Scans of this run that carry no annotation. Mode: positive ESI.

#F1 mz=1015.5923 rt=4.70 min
{"peakList": [[205.7624,121],[462.2648,930],[463.2760,350],[464.2844,277],[478.2609,177],[479.2555,158],[480.2770,971],[481.2796,394],[482.2781,238],[496.2672,132],[498.2874,999],[499.2899,398],[514.2863,206],[516.2946,482],[516.4180,126],[517.2994,266],[536.2544,197],[538.2845,143]]}

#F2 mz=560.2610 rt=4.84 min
{"peakList": [[147.1122,97],[173.0933,104],[183.1472,102],[205.1214,90],[208.0643,95],[227.1882,107],[262.0075,95],[315.0616,97],[353.2624,88],[382.2396,90],[428.2273,119],[462.2595,107],[463.2581,97],[506.2677,95],[523.3065,88],[554.2344,105],[558.2513,121],[560.2624,999]]}

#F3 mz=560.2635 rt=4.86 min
{"peakList": [[116.8724,177],[132.0863,239],[149.0329,198],[224.1514,260],[285.1124,236],[302.1039,170],[316.1883,219],[346.1255,219],[355.1294,180],[398.8799,198],[428.1740,191],[432.2807,177],[463.2987,170],[479.7395,177],[522.2660,173],[554.2502,316],[556.1894,194],[560.2673,999]]}

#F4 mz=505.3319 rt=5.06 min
{"peakList": [[135.0039,118],[148.1221,154],[152.0820,137],[159.1162,126],[167.9876,107],[176.0801,111],[221.1471,158],[226.0426,122],[275.1652,122],[294.8923,141],[295.2816,107],[341.2579,133],[378.1938,186],[421.0720,118],[426.7896,135],[465.2782,109],[501.9217,107],[505.3345,999]]}

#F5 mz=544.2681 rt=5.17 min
{"peakList": [[167.0200,98],[197.1185,80],[201.1632,77],[205.9821,81],[223.9847,88],[255.2274,84],[356.1902,84],[395.3107,83],[413.1870,81],[520.5001,80],[521.2301,79],[522.1840,81],[524.2465,81],[526.2487,83],[529.2029,92],[541.2469,138],[542.2455,106],[544.2665,999]]}

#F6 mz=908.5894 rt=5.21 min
{"peakList": [[201.1610,52],[243.1353,54],[260.1162,50],[361.2508,59],[373.2655,49],[464.2841,999],[465.2852,315],[466.2857,93],[467.2800,53],[481.2783,51],[481.3229,47],[482.2926,268],[483.2957,82],[484.2981,49],[500.3021,79],[501.3027,81],[657.3941,59],[798.8894,58]]}

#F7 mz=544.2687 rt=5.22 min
{"peakList": [[123.1194,130],[169.1076,200],[196.1320,132],[213.1156,132],[231.2062,141],[251.1751,143],[293.2173,134],[306.2890,134],[307.2395,134],[323.2405,141],[375.3167,198],[393.3120,281],[417.0920,128],[461.2051,149],[464.2813,132],[464.7166,128],[519.2183,132],[544.2668,999]]}

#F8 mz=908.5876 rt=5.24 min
{"peakList": [[129.1016,63],[164.0357,72],[189.1630,73],[329.6623,76],[457.2648,72],[464.2837,999],[464.3360,84],[465.2861,243],[466.2881,178],[467.2845,70],[467.3154,68],[474.9065,76],[482.2897,291],[483.2947,156],[500.3071,273],[501.3049,109],[502.2935,65],[606.7339,65]]}

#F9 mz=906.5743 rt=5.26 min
{"peakList": [[161.0956,103],[197.1550,78],[208.0674,78],[261.9178,79],[398.0271,81],[411.0003,93],[462.3140,74],[464.2837,999],[465.2831,227],[466.2827,134],[480.2878,114],[482.2923,546],[483.2995,151],[498.2791,76],[500.3051,502],[501.3104,221],[502.3091,117],[720.3187,73]]}

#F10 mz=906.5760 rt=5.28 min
{"peakList": [[235.1183,76],[262.1330,76],[271.1533,97],[464.2809,999],[464.3303,149],[464.7287,86],[465.2852,273],[466.2982,66],[482.2897,306],[482.3596,74],[483.3024,110],[500.3047,313],[501.3056,170],[574.2940,77],[579.2972,67],[596.2123,72],[806.8920,75],[829.4304,66]]}

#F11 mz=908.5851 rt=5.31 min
{"peakList": [[126.0211,53],[171.0803,52],[309.2668,52],[421.4670,61],[432.2806,53],[463.2815,52],[464.2816,999],[464.3331,105],[465.2831,169],[466.2852,99],[467.2863,54],[469.9112,52],[482.2936,345],[483.2941,83],[500.3024,307],[501.3126,269],[659.1272,52],[712.3375,52]]}

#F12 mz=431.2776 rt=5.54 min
{"peakList": [[97.1016,104],[105.0908,98],[108.0891,98],[123.0774,97],[139.0057,100],[160.1232,95],[173.1302,97],[183.1071,98],[211.1497,98],[229.9110,100],[237.2234,97],[252.2860,118],[259.2352,95],[278.2402,103],[331.2159,86],[355.2608,164],[356.2652,106],[431.2771,999]]}

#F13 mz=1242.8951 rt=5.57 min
{"peakList": [[355.2579,106],[373.2754,163],[374.2749,69],[425.1525,62],[426.3213,716],[427.3256,241],[428.3226,113],[431.2796,114],[799.5640,74],[817.5801,999],[818.5870,515],[819.5894,273],[820.5820,90],[834.6064,609],[835.6058,257],[836.6108,70],[837.6241,63],[839.5599,273]]}

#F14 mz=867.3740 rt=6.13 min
{"peakList": [[136.0730,112],[265.3033,100],[299.8694,94],[332.2549,104],[437.2299,104],[437.4003,97],[451.1977,117],[453.1683,999],[454.1730,430],[455.1791,196],[455.2081,159],[456.9032,84],[503.2137,98],[550.5551,86],[551.6144,87],[713.0918,97],[742.9870,84],[749.0789,103]]}

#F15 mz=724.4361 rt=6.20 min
{"peakList": [[180.8948,90],[191.9895,108],[249.1512,99],[307.2222,82],[314.1703,103],[417.0557,104],[436.5074,96],[437.1919,999],[437.2679,216],[438.1962,423],[440.1906,124],[442.3495,82],[448.9714,90],[453.1764,96],[600.0838,115],[601.1260,99],[622.0079,92],[681.0692,82]]}

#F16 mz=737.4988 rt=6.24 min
{"peakList": [[117.0939,130],[149.0596,134],[152.0597,106],[173.0946,130],[286.8538,115],[310.1730,91],[437.1922,322],[451.9409,97],[453.1884,106],[484.9917,125],[519.2540,117],[551.1333,100],[601.3151,86],[625.9048,100],[641.2867,117],[684.0284,110],[700.9767,89],[737.4984,999]]}

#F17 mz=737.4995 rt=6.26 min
{"peakList": [[114.0933,146],[282.9984,112],[318.9017,121],[410.8347,126],[437.1971,286],[438.2001,235],[441.2289,117],[442.1271,128],[512.7921,128],[540.2302,146],[564.3198,121],[565.1229,137],[593.1246,114],[632.1415,149],[655.9160,153],[720.6061,114],[730.8773,130],[737.5031,999]]}

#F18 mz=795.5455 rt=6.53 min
{"peakList": [[117.0919,111],[176.1276,155],[184.0770,117],[199.1700,108],[218.1628,115],[233.1768,115],[245.1450,119],[318.0935,121],[319.7336,119],[337.2744,128],[368.9768,113],[501.2809,142],[521.1592,121],[559.0445,117],[579.8682,136],[600.4538,130],[651.0138,125],[795.5433,999]]}

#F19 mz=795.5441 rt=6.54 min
{"peakList": [[146.9944,115],[184.0822,100],[321.0640,109],[369.1635,117],[382.8506,92],[385.0045,119],[437.1801,111],[493.2924,117],[505.0616,111],[517.0372,100],[559.3071,98],[567.3229,117],[597.0920,98],[692.2156,105],[741.8118,115],[773.3303,102],[780.9999,119],[795.5415,999]]}

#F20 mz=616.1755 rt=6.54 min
{"peakList": [[105.0317,96],[111.0794,102],[125.9053,113],[214.1848,113],[221.0110,109],[257.9949,111],[293.0891,93],[299.0852,138],[301.2238,107],[370.2414,95],[442.3366,106],[444.0762,95],[474.2740,136],[483.1333,96],[557.1619,158],[559.1609,96],[613.3568,98],[616.1779,999]]}

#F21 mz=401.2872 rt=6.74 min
{"peakList": [[99.1179,140],[123.0864,171],[180.1311,151],[190.1239,122],[215.0645,133],[284.2578,115],[285.7142,127],[296.2947,999],[297.3008,291],[298.3015,120],[316.0971,131],[318.0687,164],[320.1496,120],[320.2954,135],[344.1357,111],[345.1949,149],[353.1812,140],[401.2849,178]]}

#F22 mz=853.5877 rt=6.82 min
{"peakList": [[104.1111,244],[117.0918,136],[175.1293,154],[313.2762,129],[318.1823,143],[335.2479,120],[403.0604,134],[459.3207,147],[460.2414,127],[483.2914,140],[518.3190,207],[525.2836,115],[534.3615,124],[600.0791,138],[604.3083,122],[705.5277,145],[848.2300,134],[853.5884,999]]}

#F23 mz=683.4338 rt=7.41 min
{"peakList": [[147.0016,83],[227.1197,94],[248.2170,96],[297.1632,89],[305.1143,94],[316.1923,87],[368.1408,87],[369.2515,98],[371.1655,132],[389.1973,101],[495.0690,80],[536.3109,89],[554.2744,87],[586.2420,87],[589.3408,81],[636.4329,80],[670.4242,83],[683.4337,999]]}

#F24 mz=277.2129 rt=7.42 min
{"peakList": [[91.0540,94],[115.0611,84],[121.0306,242],[122.0387,82],[129.0744,87],[145.0152,94],[149.0238,999],[149.0938,84],[150.0257,140],[150.9100,66],[188.0600,95],[191.0816,81],[192.0886,146],[204.1095,77],[216.0888,74],[218.1068,91],[220.8574,95],[224.1249,181]]}

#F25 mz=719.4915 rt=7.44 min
{"peakList": [[88.9756,139],[96.9214,122],[98.0598,178],[127.1462,120],[142.0738,161],[177.1140,120],[224.1367,120],[326.9894,170],[421.2389,142],[472.3364,139],[491.2987,125],[525.2872,130],[562.2396,144],[567.1239,122],[599.2455,127],[705.4894,238],[712.8847,149],[719.4877,999]]}

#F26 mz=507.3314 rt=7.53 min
{"peakList": [[139.0665,100],[140.0716,100],[181.1593,121],[195.1420,146],[215.0117,131],[217.9422,104],[257.0249,110],[271.1305,100],[308.1004,96],[328.9079,98],[345.2312,104],[348.0254,119],[381.1835,102],[391.0815,137],[402.2816,146],[405.2494,98],[431.1202,133],[507.3263,999]]}

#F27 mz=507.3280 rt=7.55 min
{"peakList": [[111.0396,119],[151.1396,119],[164.9198,112],[166.9611,125],[201.1045,95],[215.0964,119],[232.0714,106],[247.2126,97],[297.9964,95],[311.0735,108],[321.1245,110],[348.9051,121],[361.3149,108],[423.1709,115],[445.3308,99],[447.2584,102],[449.3755,171],[507.3285,999]]}

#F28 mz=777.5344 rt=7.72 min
{"peakList": [[109.1043,137],[223.0520,115],[224.0208,101],[294.1316,104],[333.3032,110],[349.2359,102],[357.1444,110],[388.1079,99],[392.3016,123],[528.3903,102],[537.4072,121],[558.0295,99],[685.9387,102],[692.6188,126],[716.5842,115],[720.4153,106],[746.3128,99],[777.5301,999]]}

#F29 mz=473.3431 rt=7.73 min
{"peakList": [[113.0934,97],[165.0913,67],[207.0593,80],[245.1042,77],[271.0913,69],[272.9306,69],[286.8405,81],[300.2585,92],[318.0718,91],[322.8437,75],[339.2116,81],[345.2314,77],[363.1725,88],[377.1890,89],[386.0543,105],[435.1292,89],[471.1879,77],[473.3420,999]]}

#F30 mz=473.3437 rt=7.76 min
{"peakList": [[106.0670,106],[131.0488,99],[136.9274,97],[152.1724,126],[167.1432,97],[172.0279,99],[179.1820,85],[185.0459,103],[186.9871,110],[285.1760,95],[305.1380,92],[310.2847,97],[328.9762,85],[337.2042,94],[395.1604,92],[413.2191,90],[415.2663,85],[473.3448,999]]}

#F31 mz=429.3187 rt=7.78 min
{"peakList": [[81.0723,61],[95.0868,62],[98.9813,65],[123.0532,66],[123.0841,65],[141.9508,52],[142.9472,52],[156.9222,54],[165.0915,116],[178.0109,67],[324.3214,81],[325.3261,52],[373.2233,51],[381.8013,68],[395.8372,83],[401.2621,51],[422.9340,86],[429.3196,999]]}

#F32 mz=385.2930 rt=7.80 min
{"peakList": [[99.0467,60],[101.0110,58],[109.0627,52],[109.0961,49],[115.0873,53],[125.1349,57],[149.0722,64],[167.0899,54],[175.1846,56],[203.0660,53],[282.1171,73],[291.2073,50],[323.1516,52],[324.0707,61],[324.3257,251],[338.1807,69],[362.9574,61],[385.2931,999]]}

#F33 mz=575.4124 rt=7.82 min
{"peakList": [[247.0809,82],[258.9189,93],[267.1559,71],[278.1545,71],[312.8613,89],[317.2045,77],[321.2333,85],[321.2747,77],[339.1062,89],[361.2665,77],[396.1859,84],[399.2503,82],[399.2861,77],[413.0913,95],[415.2354,76],[435.3499,77],[515.4980,74],[575.4131,999]]}

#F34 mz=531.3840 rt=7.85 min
{"peakList": [[89.0074,116],[100.9347,105],[115.0187,95],[133.0291,95],[134.0928,102],[143.0159,177],[181.1726,80],[197.1100,88],[213.0195,106],[250.1651,92],[290.1828,100],[327.0968,87],[328.2086,103],[351.2477,84],[359.2429,93],[496.0283,84],[528.3662,84],[531.3844,999]]}

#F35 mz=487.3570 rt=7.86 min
{"peakList": [[124.0495,94],[130.1582,78],[153.0343,77],[164.9174,94],[172.0592,103],[196.0760,81],[217.0274,95],[233.1503,108],[238.2713,102],[246.7467,84],[250.2217,84],[251.1282,89],[346.8579,77],[373.2725,83],[419.1696,78],[437.1919,78],[459.8434,80],[487.3588,999]]}

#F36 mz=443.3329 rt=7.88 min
{"peakList": [[75.9853,96],[115.0760,87],[140.9525,94],[149.0956,120],[152.1059,113],[173.1296,115],[177.0884,103],[208.1355,99],[213.1438,123],[230.0883,101],[267.1934,91],[291.2329,87],[320.2370,87],[370.3051,87],[403.2140,101],[410.2537,87],[441.3155,103],[443.3316,999]]}

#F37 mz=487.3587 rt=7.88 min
{"peakList": [[171.0409,72],[174.9864,102],[193.0478,80],[208.1499,112],[218.1148,101],[247.0930,71],[282.8840,68],[310.0566,75],[315.1950,69],[321.1804,83],[321.8469,97],[325.8427,77],[371.1548,79],[377.1994,88],[419.1756,74],[454.2457,85],[478.3095,116],[487.3578,999]]}

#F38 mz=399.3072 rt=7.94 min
{"peakList": [[124.9968,102],[134.0170,117],[135.1192,88],[157.0516,116],[187.1450,130],[230.1583,75],[231.0700,99],[242.2494,80],[295.1788,86],[295.3359,71],[296.2949,93],[297.2932,76],[324.2094,102],[335.1671,84],[343.2065,110],[387.9782,82],[397.2302,97],[399.3095,999]]}

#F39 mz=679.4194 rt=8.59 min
{"peakList": [[147.0933,59],[184.0763,226],[243.0888,62],[267.2758,55],[321.2566,58],[323.1806,93],[337.1839,60],[364.9061,62],[401.2064,60],[492.2778,73],[529.3162,98],[537.3916,131],[549.5066,60],[565.5397,62],[656.4823,60],[677.4279,57],[677.4714,59],[679.4159,999]]}

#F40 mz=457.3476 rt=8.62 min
{"peakList": [[80.9470,42],[95.0847,42],[137.0951,46],[154.1752,45],[190.1236,58],[193.0070,49],[201.0565,57],[214.7874,45],[221.1498,44],[227.1975,54],[234.1807,49],[257.0537,61],[275.0891,44],[284.9348,45],[295.1037,50],[306.9954,44],[455.3408,70],[457.3507,999]]}

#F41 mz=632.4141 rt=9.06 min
{"peakList": [[143.1039,126],[178.1273,128],[233.0837,165],[267.0950,122],[290.1660,159],[308.1492,271],[316.1530,137],[326.2419,124],[445.2843,135],[460.2651,216],[500.3412,124],[521.2940,353],[525.3824,133],[572.3903,243],[573.3932,324],[629.4087,167],[630.4105,139],[632.4125,999]]}

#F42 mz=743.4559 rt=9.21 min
{"peakList": [[133.0830,99],[177.1127,123],[184.0730,170],[245.0138,93],[259.0750,95],[371.1622,110],[376.2975,106],[381.2262,95],[383.2211,999],[384.2244,161],[385.1719,95],[399.2333,123],[421.3243,99],[583.3859,137],[640.4553,103],[657.0112,106],[672.5405,99],[728.5093,97]]}

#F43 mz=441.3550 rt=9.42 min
{"peakList": [[76.0306,133],[139.0784,178],[185.1112,136],[202.8675,190],[211.0978,143],[219.1003,146],[230.2882,165],[242.2805,228],[245.0764,146],[285.2270,197],[286.1442,130],[311.1859,140],[385.2543,187],[398.2772,152],[399.2179,216],[438.4855,130],[439.3090,301],[441.3545,999]]}

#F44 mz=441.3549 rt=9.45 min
{"peakList": [[95.0848,91],[97.0663,128],[103.0387,100],[107.0892,107],[136.1171,126],[139.1121,159],[152.1078,113],[154.0001,96],[191.0678,107],[199.1698,135],[216.9283,120],[243.2220,124],[295.2610,94],[358.9384,109],[399.2219,94],[439.0859,96],[439.4942,104],[441.3515,999]]}

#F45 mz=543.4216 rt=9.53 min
{"peakList": [[128.0715,128],[149.0914,116],[156.0693,149],[165.1374,149],[183.0697,163],[198.8614,126],[234.0958,124],[235.1371,165],[240.1208,122],[258.1352,133],[291.1968,126],[370.2617,300],[387.2703,143],[428.5203,139],[482.3806,183],[508.7407,167],[520.3832,128],[543.4230,999]]}

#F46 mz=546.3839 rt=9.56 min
{"peakList": [[85.0668,358],[114.9591,413],[123.0464,364],[137.0555,456],[139.0718,646],[167.0725,353],[183.0632,591],[195.0948,342],[235.9513,342],[255.0878,353],[287.0996,418],[434.2479,564],[437.2105,559],[489.3134,575],[543.3740,347],[543.4243,999],[544.3581,516],[544.4305,521]]}

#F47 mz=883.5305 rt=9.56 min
{"peakList": [[117.0874,129],[306.9813,133],[341.0628,133],[365.1106,140],[367.2827,148],[387.1602,146],[401.1779,137],[415.1709,208],[442.3279,115],[529.2900,151],[548.6440,129],[561.3300,113],[597.3878,151],[620.2828,126],[641.4523,117],[717.3229,115],[795.5770,113],[883.5355,999]]}

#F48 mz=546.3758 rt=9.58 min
{"peakList": [[163.0844,181],[183.0620,315],[185.0751,281],[305.1739,186],[313.2011,155],[343.2280,170],[377.1945,292],[399.2565,157],[406.3339,181],[432.2341,199],[433.2333,248],[434.2496,527],[437.2164,181],[490.3115,310],[543.4172,274],[544.3539,400],[544.4291,253],[546.3755,999]]}

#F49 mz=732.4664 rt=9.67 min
{"peakList": [[85.1184,116],[86.0969,136],[125.0660,116],[132.9883,112],[181.0501,111],[184.0726,274],[260.1648,153],[286.8411,118],[306.1708,164],[307.1714,138],[331.1984,114],[385.2198,123],[531.3469,116],[598.4442,123],[612.2754,124],[657.4155,119],[730.4492,143],[732.4675,999]]}

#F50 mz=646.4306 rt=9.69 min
{"peakList": [[121.0113,61],[137.9464,59],[159.1215,66],[161.0960,60],[207.1369,85],[216.0939,78],[219.1066,59],[234.1496,208],[262.1417,64],[280.1525,244],[362.1579,75],[474.2792,74],[475.2888,87],[534.3057,149],[535.3059,72],[586.4123,246],[587.4171,127],[646.4307,999]]}

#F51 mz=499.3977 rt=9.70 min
{"peakList": [[135.1127,109],[180.9165,140],[189.1743,136],[229.9781,105],[281.0765,97],[316.0340,115],[316.7482,107],[353.1854,95],[357.1451,113],[413.2371,134],[461.3342,101],[461.9364,132],[479.2450,97],[491.5953,107],[497.1511,97],[497.2917,107],[497.3882,144],[499.3978,999]]}

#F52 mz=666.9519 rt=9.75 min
{"peakList": [[117.0932,426],[185.1197,226],[200.1248,394],[203.1245,999],[229.1436,244],[258.1642,264],[261.1672,350],[266.3341,197],[287.1909,241],[329.1571,188],[336.1471,203],[361.3075,188],[402.7846,197],[457.2760,264],[631.6377,197],[663.4542,197],[664.4464,359],[664.4590,215]]}

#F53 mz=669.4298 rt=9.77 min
{"peakList": [[87.0442,352],[162.9027,289],[195.1365,193],[203.1314,199],[223.0695,222],[227.1233,217],[229.1416,326],[247.8223,222],[258.1307,225],[258.1625,387],[261.1714,225],[311.1575,205],[397.2209,225],[415.2351,315],[509.2603,211],[666.9311,240],[667.3868,231],[669.4327,999]]}

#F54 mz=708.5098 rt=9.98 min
{"peakList": [[158.9756,151],[184.0713,530],[261.1717,132],[369.7998,130],[397.1587,143],[425.1848,145],[439.2090,132],[471.0927,134],[495.2665,524],[496.2618,177],[551.3279,999],[552.3359,162],[553.3311,173],[607.3875,801],[608.3901,443],[663.4512,790],[664.4528,618],[705.4336,166]]}

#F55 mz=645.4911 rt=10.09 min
{"peakList": [[87.0467,133],[127.1461,79],[178.1354,90],[235.1369,97],[243.1847,109],[259.1935,82],[263.1287,119],[294.1653,93],[325.0762,87],[332.7732,103],[431.3143,92],[477.3177,92],[517.2811,80],[535.2659,82],[587.3991,126],[623.4208,107],[642.4794,86],[645.4877,999]]}

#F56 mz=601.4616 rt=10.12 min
{"peakList": [[55.9926,159],[107.0502,117],[171.0963,125],[173.0232,117],[184.8815,153],[188.1419,148],[218.1246,123],[241.1095,134],[249.9489,108],[287.1608,123],[315.1506,117],[345.1617,144],[421.2598,108],[434.3671,119],[435.3441,136],[509.3868,108],[561.2133,123],[601.4637,999]]}

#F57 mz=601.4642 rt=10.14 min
{"peakList": [[81.0651,80],[131.1105,86],[177.1605,94],[189.0837,100],[191.9178,91],[193.1259,85],[223.0014,83],[281.2826,102],[293.2084,89],[371.1639,91],[421.2551,102],[482.3255,96],[530.8330,82],[536.6885,104],[540.2310,99],[568.5074,85],[599.4407,119],[601.4648,999]]}

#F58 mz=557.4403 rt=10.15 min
{"peakList": [[82.9462,46],[97.0644,42],[127.1104,44],[268.9944,52],[277.1902,36],[358.2384,37],[364.8946,39],[373.4461,42],[385.2036,37],[386.8870,36],[391.3100,43],[408.0760,37],[457.2802,39],[459.2477,39],[465.3597,38],[480.7334,36],[528.1800,38],[557.4393,999]]}

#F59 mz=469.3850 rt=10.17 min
{"peakList": [[139.1112,112],[142.9377,222],[189.1246,114],[229.0380,108],[231.8232,126],[240.2273,96],[249.1825,116],[310.3133,120],[314.2794,92],[324.0809,94],[359.8542,126],[403.3153,134],[409.2332,110],[445.9185,114],[448.6848,110],[451.2232,94],[467.5534,96],[469.3860,999]]}

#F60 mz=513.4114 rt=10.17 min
{"peakList": [[89.0057,52],[95.0809,64],[113.0934,68],[181.9497,68],[186.9277,51],[214.9332,59],[224.9261,63],[242.8904,63],[277.1439,51],[291.2069,49],[317.3527,57],[326.8279,50],[384.9383,65],[387.0825,49],[428.2692,55],[462.2687,65],[484.9747,54],[513.4140,999]]}

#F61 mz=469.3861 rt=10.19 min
{"peakList": [[124.9391,33],[148.9797,29],[155.0825,38],[161.1285,44],[184.8922,50],[194.1494,48],[247.1096,35],[253.9496,31],[256.9456,48],[311.2280,30],[328.3426,38],[425.3229,35],[426.2641,45],[450.3792,35],[461.9653,29],[467.0964,37],[467.2741,40],[469.3859,999]]}

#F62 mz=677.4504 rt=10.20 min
{"peakList": [[99.0802,67],[115.0744,67],[237.0710,105],[239.0939,155],[335.2220,72],[495.2632,697],[496.2671,137],[551.2782,74],[551.3260,999],[551.4243,71],[552.3286,206],[607.3914,608],[608.3860,119],[663.4523,358],[664.4540,116],[674.4621,187],[675.4601,107],[677.4547,227]]}

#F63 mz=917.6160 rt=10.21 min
{"peakList": [[415.1739,999],[416.1778,227],[471.2382,756],[472.2403,310],[527.3013,896],[528.3054,372],[563.2245,284],[581.2369,594],[582.2416,360],[619.2927,231],[637.2955,448],[638.3022,260],[639.4271,144],[675.3572,321],[676.3592,165],[693.3641,289],[694.3605,221],[731.4139,187]]}

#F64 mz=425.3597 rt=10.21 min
{"peakList": [[97.9458,96],[176.1963,60],[177.0761,78],[179.0709,61],[179.1853,82],[184.8924,82],[189.1659,79],[190.0253,91],[195.0897,90],[211.1096,74],[263.2744,81],[267.2045,82],[311.2459,63],[333.2200,71],[404.0907,68],[423.1757,65],[423.3147,79],[425.3608,999]]}

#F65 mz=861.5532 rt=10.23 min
{"peakList": [[415.1749,966],[416.1764,129],[471.2386,849],[472.2415,321],[527.3003,999],[528.3105,247],[563.2287,197],[581.2369,389],[582.2546,125],[583.2401,239],[583.3572,244],[619.2891,201],[637.3024,245],[639.2955,131],[675.3583,188],[677.3658,104],[858.5434,187],[861.5535,214]]}

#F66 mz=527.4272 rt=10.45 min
{"peakList": [[80.9470,98],[109.1000,103],[139.1486,89],[163.0695,94],[191.9019,103],[193.0180,98],[211.0947,91],[227.1987,112],[232.9684,96],[318.3589,96],[347.3545,91],[355.1407,96],[358.0386,93],[358.1590,98],[387.1251,98],[478.8779,91],[525.3018,108],[527.4282,999]]}

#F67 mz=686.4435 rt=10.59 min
{"peakList": [[87.0400,420],[177.1155,463],[207.1452,521],[220.9578,434],[231.1004,449],[232.1411,398],[264.1617,492],[265.1124,420],[300.2827,434],[357.1405,441],[371.2305,528],[373.2309,463],[431.1123,405],[479.2438,434],[519.3644,999],[520.3786,456],[683.4922,586],[686.4464,745]]}

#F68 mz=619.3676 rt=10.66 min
{"peakList": [[98.9181,149],[121.1008,274],[131.0855,188],[141.0948,159],[161.1261,149],[209.0207,159],[218.9268,152],[274.1540,154],[284.8136,154],[292.8138,166],[303.1316,149],[303.8727,147],[435.1671,152],[575.8685,188],[616.5813,178],[617.4611,207],[617.5789,205],[619.3653,999]]}

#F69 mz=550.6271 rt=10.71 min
{"peakList": [[133.1072,145],[210.1916,126],[237.1375,128],[248.1415,118],[267.2884,132],[311.1224,114],[313.2579,138],[353.1468,118],[363.1662,155],[375.1917,114],[381.1990,120],[383.2082,120],[411.3265,116],[497.2617,122],[502.3441,124],[505.3121,116],[548.3321,126],[550.6227,999]]}

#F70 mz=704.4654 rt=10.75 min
{"peakList": [[157.1209,434],[177.1180,195],[190.9028,167],[213.0139,167],[223.0665,173],[233.1718,357],[235.1612,203],[272.1954,173],[306.8143,178],[307.0894,170],[351.2667,173],[560.3887,189],[696.3374,178],[701.5109,502],[701.5887,258],[701.9828,200],[702.5090,560],[704.4666,999]]}

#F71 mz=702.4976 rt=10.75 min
{"peakList": [[140.0635,560],[156.0915,580],[157.1224,990],[158.1246,670],[215.1575,560],[257.1589,759],[270.9637,580],[279.0763,560],[357.2718,590],[379.2146,629],[415.1129,750],[441.1498,549],[544.3690,629],[569.1944,570],[589.3826,999],[698.9684,759],[700.4513,740],[700.5770,660]]}

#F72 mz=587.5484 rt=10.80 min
{"peakList": [[87.0438,107],[135.8969,77],[164.9357,93],[175.1450,87],[184.8923,115],[251.1225,97],[291.2308,73],[300.8171,76],[315.1577,98],[368.8470,77],[380.1758,88],[389.1308,81],[473.2750,79],[501.8195,121],[543.4379,160],[547.4304,83],[585.4727,375],[587.5441,999]]}

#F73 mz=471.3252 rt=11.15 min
{"peakList": [[82.8969,128],[137.0944,97],[148.9837,108],[149.1245,110],[151.0948,97],[155.1435,111],[211.0042,117],[221.1369,110],[256.1100,102],[278.9554,95],[343.2291,165],[355.2327,95],[425.2855,97],[441.3732,95],[451.3812,113],[467.0824,97],[469.3797,176],[471.3230,999]]}

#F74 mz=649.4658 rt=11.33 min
{"peakList": [[167.0685,81],[172.9784,89],[213.0780,121],[216.9292,100],[226.9547,85],[301.0822,84],[304.9577,131],[317.1647,80],[392.2459,81],[484.9172,89],[535.3149,123],[537.3439,135],[603.4667,82],[646.4845,98],[646.9174,86],[647.3860,131],[647.4499,322],[649.4641,999]]}

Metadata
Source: Mus musculus
MS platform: maXis
Preparation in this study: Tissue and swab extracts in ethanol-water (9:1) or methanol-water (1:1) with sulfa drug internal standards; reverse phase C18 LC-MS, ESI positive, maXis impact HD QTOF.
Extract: ethanol-water (9:1)
Genotype: specific pathogen free
Health: healthy
Sex: female
Method: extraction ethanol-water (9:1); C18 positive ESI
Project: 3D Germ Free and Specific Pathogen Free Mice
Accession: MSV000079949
